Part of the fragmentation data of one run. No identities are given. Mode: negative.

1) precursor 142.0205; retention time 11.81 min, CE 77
59.0140	100
60.0172	98
62.0659	14
75.9680	17

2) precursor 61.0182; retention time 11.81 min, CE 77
61.0182	100

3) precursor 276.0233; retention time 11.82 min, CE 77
98.0627	78
128.8788	50
168.9935	98
171.0093	100
185.0250	63
197.0007	56
227.0002	49
276.0208	43

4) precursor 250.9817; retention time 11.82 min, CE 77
129.7291	100
199.5471	96

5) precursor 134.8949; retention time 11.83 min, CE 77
47.8978	1
53.9021	1
99.9260	15
134.8949	100

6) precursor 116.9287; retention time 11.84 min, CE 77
73.0296	100
99.0089	9
99.9259	11
116.9288	45

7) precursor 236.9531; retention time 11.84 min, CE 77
99.9259	30
100.9339	7
116.9287	100
193.9518	4

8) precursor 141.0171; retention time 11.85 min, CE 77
59.0139	100

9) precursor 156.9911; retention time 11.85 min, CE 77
48.8940	6
49.4908	6
59.0140	100
68.1811	6
95.0462	6
102.9218	7

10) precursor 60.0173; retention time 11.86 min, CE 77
60.0173	100

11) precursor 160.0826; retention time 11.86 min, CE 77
78.0943	17
98.0628	52
127.9875	20
143.0565	46
160.0827	100

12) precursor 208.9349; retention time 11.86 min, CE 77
54.5246	100
78.6354	83
83.3593	89
92.5773	89

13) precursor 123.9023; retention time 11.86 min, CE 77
44.0635	6
58.0402	7
94.0303	8
116.0779	6
123.9023	100

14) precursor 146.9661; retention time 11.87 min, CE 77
45.9936	4
61.9885	100

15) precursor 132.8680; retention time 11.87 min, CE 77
59.0886	5
115.0043	7
132.8681	100

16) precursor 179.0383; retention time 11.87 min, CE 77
54.5253	94
80.4973	79
80.6179	82
97.1729	100
158.4188	86

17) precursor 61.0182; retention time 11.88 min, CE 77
61.0182	100

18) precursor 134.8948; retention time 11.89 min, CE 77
49.9939	1
80.9955	1
99.9259	13
119.0289	1
134.8949	100

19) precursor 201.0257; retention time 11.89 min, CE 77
59.0139	100
93.1133	4
136.8627	5
157.0369	5
201.0288	6

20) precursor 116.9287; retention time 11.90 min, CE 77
73.0296	100
99.0089	9
116.9287	3

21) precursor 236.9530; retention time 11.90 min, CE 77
50.0686	5
99.9259	33
100.9341	6
116.9287	100
135.0127	5
139.0016	19
223.9456	5

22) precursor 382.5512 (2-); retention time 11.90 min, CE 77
110.8614	81
134.0473	100
242.1790	98
628.9587	82

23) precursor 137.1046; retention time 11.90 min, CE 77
76.9699	12
99.9260	44
137.1047	100

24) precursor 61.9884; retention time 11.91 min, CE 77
45.9935	6
61.9885	100

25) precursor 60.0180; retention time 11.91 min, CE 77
60.0173	100

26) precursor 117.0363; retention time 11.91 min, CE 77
73.0296	100
99.0090	10

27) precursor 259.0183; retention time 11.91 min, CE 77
50.5789	59
50.7488	61
53.3931	61
155.5896	60
160.6780	70
174.0413	100
222.2065	70

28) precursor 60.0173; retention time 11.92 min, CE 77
60.0173	100

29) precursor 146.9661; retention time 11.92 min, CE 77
45.9935	3
61.9885	100

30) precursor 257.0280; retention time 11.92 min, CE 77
73.0298	36
84.1015	8
117.0196	100
136.1735	11

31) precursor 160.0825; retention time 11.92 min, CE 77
65.9342	24
98.0636	41
143.0561	27
160.0829	100

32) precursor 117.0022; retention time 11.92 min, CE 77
73.0297	100
99.0090	10

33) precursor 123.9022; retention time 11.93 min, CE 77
41.6391	6
45.0396	6
48.8400	6
79.7519	6
94.0303	7
104.3723	6
123.9024	100

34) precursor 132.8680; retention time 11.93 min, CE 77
46.4644	8
61.7268	7
101.2971	8
115.0036	11
132.8680	100

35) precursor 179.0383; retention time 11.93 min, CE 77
53.0195	79
88.1691	100
125.1371	71

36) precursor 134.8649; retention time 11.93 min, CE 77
99.9259	76
134.8661	100

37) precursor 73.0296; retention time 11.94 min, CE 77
73.0296	100

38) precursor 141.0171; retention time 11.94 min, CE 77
59.0139	100

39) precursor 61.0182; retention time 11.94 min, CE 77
61.0182	100

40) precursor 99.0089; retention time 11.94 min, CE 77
55.0190	87
99.0090	100

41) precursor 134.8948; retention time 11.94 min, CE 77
48.9708	1
57.9292	2
67.0020	1
99.9260	13
134.8949	100

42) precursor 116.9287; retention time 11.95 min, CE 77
73.0296	100
99.0089	10

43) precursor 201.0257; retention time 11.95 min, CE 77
59.0139	100
64.0041	4
157.0356	5
162.0682	4
201.0279	5

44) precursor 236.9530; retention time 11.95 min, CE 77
99.9259	32
116.9287	100
138.9902	7
139.0020	28
144.1858	6
212.1032	7

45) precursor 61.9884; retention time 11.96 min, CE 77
45.9935	6
61.9885	100

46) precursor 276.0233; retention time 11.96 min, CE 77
117.0202	39
132.0005	40
136.0447	100
168.9934	68
171.0088	68

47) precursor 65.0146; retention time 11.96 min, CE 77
65.0147	100

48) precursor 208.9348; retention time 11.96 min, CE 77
54.0725	96
70.9460	89
109.0735	97
121.9970	100

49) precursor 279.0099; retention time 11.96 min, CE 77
66.0597	10
73.0299	48
103.9520	10
117.0193	100

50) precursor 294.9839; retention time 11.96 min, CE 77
73.0299	47
94.9217	18
117.0194	100
265.7226	18

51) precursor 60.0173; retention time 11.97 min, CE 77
60.0173	100

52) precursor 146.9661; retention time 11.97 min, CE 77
45.9936	4
61.9885	100

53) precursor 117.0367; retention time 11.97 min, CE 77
73.0296	100
99.0089	9

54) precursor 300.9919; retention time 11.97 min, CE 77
63.0801	14
139.0016	100
233.0041	23
252.2502	12
300.9917	83

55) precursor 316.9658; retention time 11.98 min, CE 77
117.1105	10
139.0013	100
203.0072	10
316.9648	51

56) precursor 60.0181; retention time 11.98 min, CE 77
60.0173	100

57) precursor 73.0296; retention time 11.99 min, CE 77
73.0296	100

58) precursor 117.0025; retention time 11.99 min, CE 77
73.0296	100
99.0090	10

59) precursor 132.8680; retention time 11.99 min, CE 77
115.0042	10
132.8681	100

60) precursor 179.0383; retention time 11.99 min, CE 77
66.2016	100
95.6090	100
141.8121	97
163.1729	96

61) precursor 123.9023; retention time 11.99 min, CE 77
41.0241	7
54.8946	6
123.9024	100

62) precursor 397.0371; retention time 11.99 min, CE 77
50.9241	58
56.0278	52
73.0299	57
117.0198	100
325.7562	62
342.8876	63

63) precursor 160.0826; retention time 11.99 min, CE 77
61.9707	37
98.0634	71
134.0550	42
143.0574	47
160.0829	100

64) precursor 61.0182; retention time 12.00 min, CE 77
61.0182	100

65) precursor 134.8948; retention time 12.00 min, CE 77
54.5812	2
99.9260	12
134.8950	100

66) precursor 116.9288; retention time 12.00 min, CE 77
73.0297	100
99.0090	10

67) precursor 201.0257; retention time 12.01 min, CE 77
59.0139	100
144.8621	4
145.9540	5
201.0259	5

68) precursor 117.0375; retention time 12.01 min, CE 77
73.0296	100
99.0089	10

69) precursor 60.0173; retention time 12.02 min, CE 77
60.0173	100

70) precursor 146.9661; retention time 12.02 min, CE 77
45.9936	4
61.9885	100

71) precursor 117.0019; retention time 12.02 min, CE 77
73.0296	100
99.0089	9

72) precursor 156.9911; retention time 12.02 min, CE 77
45.8340	9
48.1448	8
52.1450	8
59.0139	100
80.3683	8

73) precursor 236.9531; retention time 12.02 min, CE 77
76.1241	7
76.3734	7
99.9262	28
107.8196	6
116.9288	100
134.1948	7
139.0022	19
206.4924	7

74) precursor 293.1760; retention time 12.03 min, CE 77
63.9109	14
220.1465	63
221.1559	100
236.1059	61

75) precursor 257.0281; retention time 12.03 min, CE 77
73.0297	34
78.1314	4
117.0195	100
156.9992	4
163.5562	4

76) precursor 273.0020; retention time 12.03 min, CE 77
73.0297	23
99.9258	47
116.9288	100
117.0193	48

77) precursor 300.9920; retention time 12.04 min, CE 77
55.0412	23
56.0219	22
139.0013	100
300.9931	63

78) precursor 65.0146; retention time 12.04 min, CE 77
62.9671	6
65.0146	100

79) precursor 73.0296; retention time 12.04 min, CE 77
73.0296	100

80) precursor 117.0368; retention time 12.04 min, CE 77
73.0296	100
99.0090	11

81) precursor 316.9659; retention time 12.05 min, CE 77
139.0019	100
146.8642	33
296.1614	38
316.9672	63

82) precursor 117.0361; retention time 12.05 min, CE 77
73.0296	100
99.0090	10

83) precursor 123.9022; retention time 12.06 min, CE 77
46.9153	6
71.2406	7
123.9024	100

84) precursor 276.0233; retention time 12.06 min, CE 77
70.0589	41
168.9935	72
171.0093	100
269.7563	43

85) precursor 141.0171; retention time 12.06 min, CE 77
59.0140	100

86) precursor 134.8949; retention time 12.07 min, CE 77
56.9988	1
99.9259	13
134.8949	100

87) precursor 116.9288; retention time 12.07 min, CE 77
73.0296	100
99.0089	10
116.9287	6

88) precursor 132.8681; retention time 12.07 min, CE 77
81.9511	6
93.0578	6
115.0041	14
132.8680	100

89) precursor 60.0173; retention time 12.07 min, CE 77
59.0140	1
60.0173	100

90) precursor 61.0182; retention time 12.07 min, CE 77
61.0182	100

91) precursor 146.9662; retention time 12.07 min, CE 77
45.9936	3
61.9885	100

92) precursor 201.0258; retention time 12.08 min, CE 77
59.0139	100
63.8911	4
84.9672	3
102.9743	4
201.0254	6

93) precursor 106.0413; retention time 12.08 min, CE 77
65.0147	100
106.0414	90

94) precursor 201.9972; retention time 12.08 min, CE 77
59.0141	87
61.9886	62
73.0296	50
114.0614	28
117.0198	100
167.7903	25

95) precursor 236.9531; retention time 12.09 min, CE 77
61.8879	4
99.9261	30
100.9343	7
116.9287	100
139.0018	6
161.2053	4

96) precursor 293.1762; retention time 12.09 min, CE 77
94.0069	9
220.1460	51
221.1547	100
236.1048	51
274.8813	10

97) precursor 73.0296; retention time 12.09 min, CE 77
53.2754	2
73.0297	100

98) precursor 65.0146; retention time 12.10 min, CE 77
65.0147	100

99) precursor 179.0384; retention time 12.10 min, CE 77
47.0673	94
68.4869	90
97.2839	94
117.6703	100

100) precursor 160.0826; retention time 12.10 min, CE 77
43.2035	33
62.7677	31
70.4501	37
76.0018	28
77.6908	32
98.0630	59
160.0834	100

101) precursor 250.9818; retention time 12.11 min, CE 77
61.9889	76
63.1887	87
63.9757	76
96.9700	100

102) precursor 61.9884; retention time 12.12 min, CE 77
45.9935	7
61.9885	100

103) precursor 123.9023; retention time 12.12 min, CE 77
54.5491	6
68.2331	6
68.2819	6
79.2600	6
82.5989	7
94.0300	12
95.1890	6
105.9713	7
117.8195	6
123.9023	100

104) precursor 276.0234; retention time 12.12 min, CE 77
168.9939	100
171.0099	82
231.0320	43
243.7668	45

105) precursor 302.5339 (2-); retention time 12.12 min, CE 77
78.9592	100
85.6612	41
133.2475	47
136.7246	45
139.5169	43

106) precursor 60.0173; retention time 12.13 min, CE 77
60.0173	100

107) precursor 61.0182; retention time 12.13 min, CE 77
61.0182	100

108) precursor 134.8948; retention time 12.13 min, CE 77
45.0023	1
52.9300	1
99.9261	14
134.8949	100

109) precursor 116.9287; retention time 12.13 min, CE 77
73.0296	100
99.0089	9
99.9260	16
116.9288	37

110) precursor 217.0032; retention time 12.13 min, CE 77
59.0139	100
145.7007	6
147.6608	7
174.9925	32
182.0678	6

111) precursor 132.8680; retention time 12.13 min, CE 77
71.0141	8
94.8793	6
115.0040	13
132.8682	100

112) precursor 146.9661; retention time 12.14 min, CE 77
45.9936	5
61.9885	100

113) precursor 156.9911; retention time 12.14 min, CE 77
41.1783	6
59.0140	100
112.8234	7
141.3487	7
142.2680	7
148.9673	7

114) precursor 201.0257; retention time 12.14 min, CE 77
59.0139	100
75.0506	4
129.8376	4
157.0356	5

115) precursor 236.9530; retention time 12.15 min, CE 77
99.9260	23
100.9332	4
116.9288	100
126.8302	4
162.9163	4
183.8799	4

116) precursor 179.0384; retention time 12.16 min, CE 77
51.6320	79
56.1162	89
62.9531	92
64.4599	75
87.0980	81
90.4930	78
103.0932	74
111.7110	85
153.7081	100

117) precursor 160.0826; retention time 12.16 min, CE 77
68.8894	39
68.9239	31
98.0629	70
160.0834	100

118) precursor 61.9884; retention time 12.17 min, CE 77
45.9935	7
61.9885	100

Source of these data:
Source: Escherichia coli
Instrument: Thermo Orbitrap Exploris 240
Treatment: untreated growth control
Strain: clinical isolate
Material: bacterial cell pellet
Time: 2 h
Dataset: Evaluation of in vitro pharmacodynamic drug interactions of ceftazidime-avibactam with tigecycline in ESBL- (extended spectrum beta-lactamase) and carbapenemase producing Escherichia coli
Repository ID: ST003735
